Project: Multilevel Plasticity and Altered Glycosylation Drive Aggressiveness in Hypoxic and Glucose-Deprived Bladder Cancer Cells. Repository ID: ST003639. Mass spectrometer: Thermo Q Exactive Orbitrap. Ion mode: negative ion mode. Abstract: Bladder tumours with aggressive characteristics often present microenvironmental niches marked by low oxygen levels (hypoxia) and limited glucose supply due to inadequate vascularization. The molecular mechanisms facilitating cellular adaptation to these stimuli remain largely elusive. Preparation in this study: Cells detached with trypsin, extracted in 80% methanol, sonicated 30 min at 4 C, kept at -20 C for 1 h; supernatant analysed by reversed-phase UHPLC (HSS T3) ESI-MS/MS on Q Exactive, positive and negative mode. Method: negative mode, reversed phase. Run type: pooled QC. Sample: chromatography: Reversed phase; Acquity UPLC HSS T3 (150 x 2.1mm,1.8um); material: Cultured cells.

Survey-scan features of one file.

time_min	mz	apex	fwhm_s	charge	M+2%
13.31	152.010	3.9e4	11	-	-
13.33	212.979	5.5e4	64	-	-
13.33	147.962	3.7e4	16	-	-
13.36	194.890	2.0e5	34	-	-
13.36	143.910	1.1e5	15	-	-
13.36	143.891	1.1e5	17	-	-
13.36	475.734	9.5e4	21	-	-
13.36	95.942	8.2e4	36	-	-
13.36	135.953	6.0e4	16	-	-
13.36	141.937	5.7e4	15	-	-
13.36	200.033	5.6e4	16	-	-
13.36	200.955	5.3e4	19	-	-
13.36	214.876	5.2e4	12	-	-
13.36	135.019	3.9e4	13	-	-
13.38	762.569	4.5e4	13	-	-
13.40	505.334	1.1e5	9	-	-
13.40	178.994	4.0e4	16	-	-
13.42	746.516	2.4e5	179	-	-
13.42	224.060	1.2e5	125	-	-
13.42	145.000	8.8e4	15	-	-
13.42	128.931	7.7e4	30	-	-
13.42	495.305	7.2e4	7	-	-
13.42	803.567	7.1e4	213	-	-
13.42	488.742	7.1e4	15	-	-
13.42	124.034	5.0e4	52	-	-
13.42	351.186	4.8e4	25	-	-
13.42	118.011	4.7e4	15	-	-
13.44	143.922	1.5e5	136	-	-
13.44	146.006	1.4e5	12	-	-
13.44	94.980	1.2e5	139	-	-
13.44	146.004	8.1e4	24	-	-
13.44	127.947	6.7e4	224	-	-
13.44	509.329	6.4e4	11	-	-
13.44	742.542	5.9e4	42	-	-
13.44	459.329	5.4e4	5	-	-
13.44	185.154	4.6e4	22	-	-
13.44	138.943	4.4e4	13	-	-
13.44	95.007	4.3e4	19	-	-
13.44	175.026	4.1e4	33	-	-
13.46	116.933	1.3e5	9	-	-
13.46	117.055	6.3e4	69	-	-
13.46	294.184	5.2e4	17	-	-
13.46	160.015	4.1e4	19	-	-
13.49	749.534	6.8e4	207	-	-
13.49	169.026	5.2e4	123	-	-
13.51	764.526	1.5e5	159	-	-
13.51	747.569	1.2e5	199	1	-
13.51	276.995	5.4e4	25	-	-
13.53	127.996	8.0e4	168	-	-
13.53	269.812	5.4e4	48	-	-
13.53	377.274	4.0e4	13	-	-
13.53	125.920	3.7e4	5	-	-
13.58	144.985	7.1e4	44	-	-
13.58	118.021	6.6e4	21	-	-
13.58	248.961	5.6e4	104	-	-
13.58	182.982	5.3e4	16	-	-
13.58	674.487	4.7e4	20	-	-
13.58	200.033	4.6e4	9	-	-
13.58	285.009	4.1e4	13	-	-
13.58	166.051	4.1e4	17	-	-
13.60	146.021	1.2e5	7	-	-
13.60	208.984	6.1e4	45	-	-
13.60	229.998	6.0e4	89	-	-
13.60	185.118	4.7e4	25	-	-
13.62	119.024	4.1e4	20	-	-
13.64	118.021	7.1e4	44	-	-
13.64	182.997	4.0e4	16	-	-
13.66	163.026	4.5e4	12	-	-
13.69	133.015	1.1e5	112	-	-
13.69	180.989	4.5e4	15	-	-
13.69	186.026	4.2e4	19	-	-
13.69	281.817	4.2e4	16	-	-
13.69	92.024	3.5e4	16	-	-
13.71	135.044	6.6e4	27	-	-
13.71	269.249	5.0e4	35	-	-
13.71	248.953	4.6e4	9	-	-
13.71	134.899	4.1e4	8	-	-
13.73	625.518	7.3e4	17	-	-
13.73	95.007	4.2e4	15	-	-
13.73	180.016	4.0e4	16	-	-
13.73	370.993	3.4e4	12	-	-
13.75	96.019	1.2e5	219	-	-
13.75	134.904	7.7e4	9	-	-
13.75	230.987	5.4e4	52	-	-
13.75	116.025	4.7e4	28	-	-
13.75	137.966	4.7e4	63	-	-
13.78	165.906	5.7e4	140	-	-
13.78	147.962	5.3e4	12	-	-
13.78	294.983	5.3e4	45	-	-
13.78	182.980	4.8e4	129	-	-
13.78	172.142	4.5e4	17	-	-
13.78	762.568	4.3e4	24	-	-
13.78	141.918	4.0e4	11	-	-
13.82	118.022	7.6e4	31	-	-
13.82	349.243	5.5e4	9	-	-
13.82	836.584	5.4e4	54	-	-
13.82	766.545	4.6e4	12	-	-
13.84	152.010	5.1e4	49	-	-
13.84	790.538	4.5e4	21	-	-
13.84	833.611	4.1e4	11	-	-
